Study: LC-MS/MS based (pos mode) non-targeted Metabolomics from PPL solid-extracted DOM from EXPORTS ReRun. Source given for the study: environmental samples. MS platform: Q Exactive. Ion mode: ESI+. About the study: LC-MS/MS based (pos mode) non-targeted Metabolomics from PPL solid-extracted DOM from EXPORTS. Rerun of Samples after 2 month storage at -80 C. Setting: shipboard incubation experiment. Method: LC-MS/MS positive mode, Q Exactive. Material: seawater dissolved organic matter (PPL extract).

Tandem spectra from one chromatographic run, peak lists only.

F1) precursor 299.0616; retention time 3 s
73.047; 245
91.058; 210
222.216; 395
285.029; 966
299.062; 999

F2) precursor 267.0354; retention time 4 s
73.047; 999
91.058; 894
222.859; 215
229.001; 349
250.969; 90
252.983; 252
265.020; 171
267.033; 143

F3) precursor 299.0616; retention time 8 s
73.047; 179
91.058; 195
157.888; 173
182.124; 182
202.013; 180
221.756; 347
265.221; 176
268.997; 242
285.027; 999
299.060; 812

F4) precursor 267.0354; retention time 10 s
73.047; 855
91.058; 999
146.170; 101
155.925; 100
222.871; 232
229.001; 316
240.944; 103
252.983; 249
265.020; 217
267.032; 191

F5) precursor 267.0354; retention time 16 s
73.047; 754
91.058; 999
179.925; 90
222.877; 242
227.023; 106
229.002; 210
247.013; 93
252.983; 278
265.021; 229
267.033; 155

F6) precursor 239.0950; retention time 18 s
56.943; 416
57.936; 133
72.938; 224
90.948; 173
199.891; 209
200.851; 999
217.902; 207
218.862; 629
228.846; 106
234.860; 286

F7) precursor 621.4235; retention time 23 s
68.879; 45
74.097; 999
90.096; 50
147.186; 74
183.163; 459
185.159; 116
190.994; 50
252.011; 51
303.315; 86
303.349; 72

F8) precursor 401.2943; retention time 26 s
74.097; 999
147.185; 50
183.162; 126
217.223; 112
217.250; 89
303.325; 45

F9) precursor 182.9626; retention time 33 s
98.978; 63
113.964; 62
116.989; 182
134.999; 557
144.983; 124
153.010; 340
162.994; 999
172.978; 101

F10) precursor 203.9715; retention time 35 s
86.993; 142
100.025; 166
101.026; 235
128.019; 375
180.960; 999
180.982; 136
193.988; 210
198.926; 237
198.970; 198
198.993; 312

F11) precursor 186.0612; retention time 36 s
80.948; 424
82.945; 79
121.986; 81
139.995; 143
158.066; 706
176.077; 483
180.960; 65
186.061; 999

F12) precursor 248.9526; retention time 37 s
82.945; 138
96.922; 191
110.009; 98
128.019; 519
130.017; 281
146.030; 154
202.921; 999
220.931; 686
225.937; 392
243.948; 181

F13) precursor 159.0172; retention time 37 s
58.954; 120
99.980; 194
117.991; 779
136.001; 999
154.012; 110
159.017; 48

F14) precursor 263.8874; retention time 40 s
64.016; 999
80.948; 146
82.945; 47

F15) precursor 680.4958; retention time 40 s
80.948; 999
82.945; 330
96.922; 53
217.929; 73
292.785; 107
294.782; 82

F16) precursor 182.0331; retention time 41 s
58.954; 115
99.980; 208
117.991; 845
136.001; 999
141.006; 61
159.017; 100

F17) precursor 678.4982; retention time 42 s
80.948; 999
82.945; 245
96.922; 49
217.012; 75
290.786; 66
292.785; 117
294.782; 42

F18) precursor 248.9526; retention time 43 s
80.948; 109
82.945; 132
96.922; 315
128.020; 560
130.017; 328
146.030; 150
202.921; 999
220.931; 744
225.937; 424
243.947; 238

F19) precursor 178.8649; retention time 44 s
64.016; 67
80.948; 701
82.945; 999
133.034; 94
133.102; 65
137.998; 83
155.933; 175
156.009; 95
156.050; 113
161.096; 70

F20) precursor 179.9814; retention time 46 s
82.014; 320
100.025; 999
118.035; 498
174.975; 49
179.981; 302

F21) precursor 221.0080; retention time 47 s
64.016; 59
73.047; 87
82.014; 169
91.058; 123
100.025; 425
118.035; 187
179.981; 441
197.992; 999
216.002; 69

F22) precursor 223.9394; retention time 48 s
128.019; 691
146.030; 222
155.975; 222
177.957; 206
190.989; 142
200.923; 999
200.971; 153
218.934; 907
218.983; 301
223.939; 248

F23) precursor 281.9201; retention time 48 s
64.016; 999
78.060; 73
80.948; 206
201.931; 83
216.777; 64
220.918; 201
220.944; 119
246.150; 97
264.159; 101
276.900; 255

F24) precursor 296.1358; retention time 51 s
82.946; 23
124.112; 28
190.988; 46
192.987; 261
194.103; 30
216.002; 34
244.946; 53
264.109; 25
272.943; 58
296.139; 999

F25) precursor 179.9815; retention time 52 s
82.014; 304
100.025; 999
118.035; 519
162.091; 63
174.975; 56
179.981; 295

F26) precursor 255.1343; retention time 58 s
128.019; 61
175.081; 107
180.960; 59
190.944; 50
208.955; 999
213.899; 46
231.971; 90
237.124; 73
249.875; 58
255.136; 828

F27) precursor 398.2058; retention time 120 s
74.097; 152
190.048; 85
208.059; 288
267.155; 240
285.122; 204
285.166; 445
303.132; 999

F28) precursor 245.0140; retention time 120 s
86.097; 45
96.081; 209
142.032; 213
171.080; 53
203.988; 110
221.998; 999
240.008; 66

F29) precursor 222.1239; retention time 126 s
149.084; 118
165.079; 103
178.086; 87
180.102; 595
190.089; 67
204.102; 76
205.098; 52
206.093; 75
207.101; 60
222.126; 999

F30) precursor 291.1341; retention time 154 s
121.065; 106
145.101; 61
157.101; 68
230.117; 83
245.122; 61
246.113; 106
273.084; 68
273.120; 86
274.107; 115
291.133; 999

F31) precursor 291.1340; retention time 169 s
157.102; 181
171.081; 122
171.117; 129
189.090; 163
199.111; 123
245.121; 170
246.112; 145
263.138; 130
273.120; 164
291.133; 999

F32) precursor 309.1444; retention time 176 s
105.070; 253
119.086; 266
175.076; 283
189.090; 320
203.105; 259
217.084; 320
245.115; 300
263.139; 393
291.131; 483
309.143; 999

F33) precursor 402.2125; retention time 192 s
57.071; 121
74.097; 999
321.133; 47
402.218; 102

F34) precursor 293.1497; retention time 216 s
96.045; 575
136.076; 416
159.117; 338
166.122; 381
173.096; 437
187.113; 325
201.092; 375
229.122; 324
247.094; 324
293.148; 999

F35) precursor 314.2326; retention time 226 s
74.097; 235
96.081; 56
114.092; 162
138.091; 65
156.102; 129
156.138; 84
184.133; 147
236.201; 144
254.213; 118
314.236; 999

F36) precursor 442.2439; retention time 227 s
57.071; 103
74.097; 999
218.000; 107

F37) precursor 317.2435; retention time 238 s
171.116; 613
183.116; 763
211.112; 733
215.107; 624
225.127; 743
229.121; 691
243.138; 667
253.124; 728
271.133; 999
299.129; 602

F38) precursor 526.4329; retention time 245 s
100.113; 359
182.154; 98
209.165; 298
210.149; 297
226.191; 106
326.280; 57
336.228; 88
435.333; 336
453.344; 999

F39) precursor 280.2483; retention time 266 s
57.071; 85
74.097; 999
189.114; 98
190.123; 55
234.113; 115
262.109; 68
262.145; 41

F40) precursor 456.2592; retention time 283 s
57.071; 106
74.097; 999
218.013; 102

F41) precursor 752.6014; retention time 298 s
100.113; 387
127.086; 59
182.154; 87
209.165; 443
210.149; 407
226.191; 85
228.159; 57
336.228; 78
661.503; 258
679.512; 999

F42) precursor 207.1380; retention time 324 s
105.070; 219
119.086; 210
123.081; 999
133.101; 182
147.117; 241
149.096; 172
161.097; 221
161.133; 230
189.128; 279
207.137; 554

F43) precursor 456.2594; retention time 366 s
57.071; 101
74.097; 999
122.048; 65

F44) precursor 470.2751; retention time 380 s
57.071; 100
74.097; 999
219.140; 101

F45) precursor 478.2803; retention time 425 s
57.071; 104
74.097; 999

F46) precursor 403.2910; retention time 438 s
74.097; 999
95.086; 43
135.081; 53
147.117; 49
183.162; 111
223.934; 51
293.154; 47

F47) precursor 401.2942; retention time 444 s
57.071; 43
74.097; 999
81.071; 53
95.086; 43
133.103; 41
183.162; 103
217.777; 263
303.336; 83
383.185; 55
390.023; 47

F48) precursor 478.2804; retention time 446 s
57.071; 109
74.097; 999
219.089; 100

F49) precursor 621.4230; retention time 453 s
74.097; 999
147.186; 78
183.162; 452
185.160; 135
303.319; 55

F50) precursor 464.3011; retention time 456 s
57.071; 130
74.097; 999
218.197; 148
303.333; 42

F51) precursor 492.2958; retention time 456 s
57.071; 112
74.097; 999

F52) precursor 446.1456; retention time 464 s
57.071; 124
74.097; 999
145.850; 42
174.054; 40
201.014; 46
207.255; 44
303.327; 51

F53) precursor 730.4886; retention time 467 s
74.097; 999
147.186; 95
183.162; 836
185.159; 124
217.768; 132
217.793; 402
292.228; 84
303.324; 100
306.288; 76
596.357; 89

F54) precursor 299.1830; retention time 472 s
131.929; 76
149.940; 234
155.974; 73
157.101; 100
171.116; 122
183.117; 77
218.259; 403
253.158; 118
281.153; 109
299.185; 999

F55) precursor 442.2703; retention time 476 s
57.071; 124
74.097; 999
181.065; 385
267.101; 156

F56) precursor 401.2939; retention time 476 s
74.097; 999
183.163; 127
218.026; 132
218.051; 63
303.325; 40

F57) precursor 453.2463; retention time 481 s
74.097; 503
93.070; 60
217.046; 538
287.109; 57
303.322; 104
346.376; 58
354.245; 61
381.152; 105
453.246; 999

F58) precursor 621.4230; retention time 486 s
74.097; 999
147.185; 84
183.162; 454
185.158; 144
222.015; 106

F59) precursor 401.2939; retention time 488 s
74.097; 999
183.162; 108
355.210; 124

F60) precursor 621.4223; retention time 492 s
74.097; 999
138.903; 46
147.186; 69
183.162; 359
185.159; 90
226.129; 47
373.410; 47
386.662; 51
549.188; 45
621.418; 727
